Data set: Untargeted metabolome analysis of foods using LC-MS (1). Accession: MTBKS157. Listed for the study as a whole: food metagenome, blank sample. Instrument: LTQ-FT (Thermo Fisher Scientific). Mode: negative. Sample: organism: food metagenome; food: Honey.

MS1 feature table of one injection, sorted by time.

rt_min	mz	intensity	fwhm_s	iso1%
18.78	616.237	6.5e3	12	-
18.82	635.258	3.5e4	8	-
18.82	690.509	3.5e4	39	-
18.82	613.790	3.4e4	28	-
18.82	594.196	2.9e4	10	-
18.82	472.198	2.9e4	16	-
18.82	789.148	2.5e4	43	-
18.82	305.086	2.3e4	112	-
18.82	292.138	2.1e4	12	-
18.82	564.186	2.0e4	8	-
18.82	454.188	1.7e4	8	-
18.82	251.076	1.7e4	14	-
18.82	388.121	1.5e4	10	-
18.82	460.350	1.3e4	46	-
18.82	647.195	1.3e4	16	-
18.82	495.141	1.2e4	8	-
18.82	221.065	8.8e3	8	-
18.82	412.114	8.1e3	39	-
18.82	796.295	8.0e3	12	-
18.82	532.154	6.2e3	26	-
18.85	447.159	4.1e4	8	-
18.85	527.182	2.7e4	6	-
18.85	609.208	2.2e4	10	-
18.85	573.187	2.1e4	12	-
18.85	575.176	1.1e4	24	-
18.85	708.251	1.1e4	8	-
18.85	368.279	6.9e3	24	-
18.88	690.530	3.2e4	17	-
18.88	596.126	2.2e4	8	-
18.88	552.428	1.8e4	15	-
18.88	394.593	1.4e4	16	-
18.88	864.282	9.2e3	14	-
18.88	461.060	9.0e3	14	-
18.92	226.064	3.2e4	23	-
18.92	613.801	3.2e4	26	-
18.92	789.166	2.3e4	19	-
18.92	474.142	1.3e4	8	-
18.92	502.203	1.2e4	26	-
18.92	920.688	1.2e4	28	-
18.92	1104.817	1.2e4	10	-
18.92	207.050	9.7e3	55	-
18.92	399.092	6.7e3	8	-
18.92	954.990	6.7e3	12	-
18.92	473.201	6.5e3	10	-
18.99	502.196	1.2e4	41	-
18.99	255.071	1.1e4	17	-
18.99	750.981	6.9e3	114	-
18.99	1107.321	6.1e3	8	-
19.02	263.075	8.8e3	58	-
19.02	539.131	8.1e3	124	-
19.06	1380.994	1.6e4	19	-
19.06	303.070	7.1e3	32	-
19.06	279.070	6.2e3	20	-
19.09	501.140	3.7e4	17	23
19.09	339.091	1.9e4	19	-
19.09	369.094	1.6e4	17	-
19.09	365.132	7.1e3	75	-
19.09	730.222	6.2e3	34	-
19.13	405.121	4.3e4	235	-
19.13	613.817	3.2e4	9	-
19.13	504.159	1.9e4	91	-
19.13	349.075	1.5e4	72	-
19.13	545.192	1.0e4	23	-
19.13	417.121	9.7e3	58	-
19.17	331.064	6.0e3	42	-
19.20	149.045	6.3e3	24	-
19.24	729.218	1.7e4	60	-
19.24	537.160	1.1e4	71	-
19.24	394.572	8.9e3	11	-
19.24	323.091	8.6e3	56	-
19.24	389.115	6.7e3	49	-
19.28	161.045	1.4e4	24	-
19.28	845.261	6.0e3	24	-
19.31	690.496	2.3e4	15	-
19.31	613.776	2.2e4	18	-
19.31	683.214	1.4e4	124	-
19.31	891.266	1.0e4	49	-
19.31	646.210	8.7e3	11	-
19.31	287.075	8.5e3	30	-
19.35	180.059	1.0e4	71	-
19.35	545.192	9.3e3	84	-
19.35	635.251	8.6e3	24	-
19.35	381.100	6.7e3	26	-
19.35	471.167	6.4e3	13	-
19.38	571.171	4.6e4	15	33
19.38	525.166	2.2e4	15	30
19.38	226.063	2.1e4	15	-
19.38	369.094	1.6e4	13	-
19.42	613.809	2.5e4	15	-
19.42	603.170	1.7e4	13	-
19.42	613.827	1.4e4	13	-
19.42	867.273	9.5e3	15	-
19.42	460.360	8.7e3	15	-
19.42	707.240	6.0e3	80	-
19.46	634.247	3.0e4	28	-
19.46	292.138	1.3e4	28	-
19.46	1380.987	1.2e4	17	-
19.49	472.198	3.5e4	26	18
19.49	415.141	6.0e3	19	-
19.52	359.116	3.4e4	51	-
19.52	161.045	1.2e4	13	-
19.56	207.050	7.6e3	72	-
19.56	453.120	6.4e3	56	-
19.60	624.192	4.9e4	15	25
19.60	462.143	3.8e4	15	15
19.60	282.082	2.7e4	13	-
19.60	613.779	2.3e4	15	-
19.60	786.239	1.4e4	15	-
19.60	424.933	1.2e4	21	-
19.60	460.344	9.6e3	17	-
19.60	565.169	9.1e3	11	-
19.60	966.297	6.3e3	15	-
19.63	161.044	1.5e4	37	-
19.63	267.072	1.5e4	13	-
19.63	253.055	7.7e3	44	-
19.67	447.132	4.0e4	15	20
19.67	609.181	2.9e4	15	28
19.67	920.673	1.1e4	48	-
19.67	328.087	7.5e3	15	-
19.67	439.081	7.2e3	75	-
19.67	303.070	6.7e3	56	-
19.71	690.510	2.7e4	28	-
19.71	613.790	2.5e4	28	-
19.71	789.151	1.7e4	26	-
19.71	771.228	1.1e4	13	-
19.78	460.335	1.4e4	22	-
19.78	502.183	1.1e4	11	-
19.78	406.124	8.7e3	22	-
19.78	368.273	6.7e3	28	-
19.82	297.080	2.8e4	31	12
19.82	225.058	2.6e4	35	-
19.82	223.045	1.1e4	39	-
19.82	339.090	6.5e3	33	-
19.85	297.081	1.7e4	20	20
19.85	485.146	1.6e4	80	-
19.85	690.478	1.4e4	22	-
19.85	377.082	1.2e4	126	-
19.85	424.916	7.9e3	9	-
19.89	552.411	1.6e4	28	-
19.89	546.162	1.5e4	15	-
19.89	474.142	7.7e3	22	-
19.92	690.522	3.0e4	20	-
19.92	460.351	1.0e4	74	-
19.92	502.201	9.2e3	13	-
19.92	783.227	7.1e3	22	-
20.00	226.063	2.9e4	24	-
20.00	371.106	1.8e4	17	-
20.00	424.921	1.4e4	17	-
20.00	394.570	1.2e4	20	-
20.00	223.044	9.3e3	13	-
20.00	489.140	6.2e3	20	-
20.03	613.803	3.0e4	17	-
20.03	552.421	2.1e4	26	-
20.03	424.945	1.7e4	15	-
20.03	394.590	1.5e4	24	-
20.03	357.101	1.1e4	39	-
20.03	460.355	1.1e4	26	-
20.03	502.202	1.0e4	39	-
20.03	265.055	6.3e3	11	-
20.07	424.939	1.7e4	9	-
20.07	502.197	9.9e3	13	-
20.07	321.080	7.7e3	46	-
20.11	690.496	3.2e4	22	-
20.11	613.776	3.0e4	28	-
20.11	789.134	2.2e4	30	-
20.11	552.401	2.1e4	44	-
20.11	424.929	1.6e4	28	-
20.11	920.650	1.4e4	31	-
20.11	502.184	1.3e4	15	-
20.11	460.339	1.2e4	24	-
20.11	1104.767	1.1e4	15	-
20.11	368.270	6.9e3	13	-
20.11	1118.857	6.7e3	224	-
20.22	381.127	3.4e4	19	18
20.22	690.506	2.9e4	24	-
20.22	613.785	2.6e4	22	-
20.22	552.408	2.0e4	15	-
20.22	394.584	1.4e4	41	-
20.22	369.094	1.1e4	21	-
20.22	502.189	1.0e4	76	-
20.22	368.279	9.3e3	19	-
20.22	1110.108	6.5e3	41	-
20.25	223.045	1.2e4	37	-
20.25	360.120	7.6e3	106	-
20.25	287.075	7.2e3	35	-
20.25	885.281	6.4e3	15	-
20.25	293.085	6.3e3	35	-
20.29	723.234	2.6e4	21	37
20.32	690.515	2.9e4	33	-
20.32	226.064	2.8e4	24	-
20.32	613.794	2.4e4	24	-
20.32	412.027	1.1e4	37	-
20.36	253.055	1.0e4	26	-
20.39	383.074	8.4e3	121	-
20.39	736.124	6.5e3	101	-
20.39	368.282	6.2e3	72	-
20.39	360.120	6.1e3	22	-
20.43	265.091	1.2e4	20	-
20.43	394.574	1.2e4	31	-
20.47	613.769	2.3e4	16	-
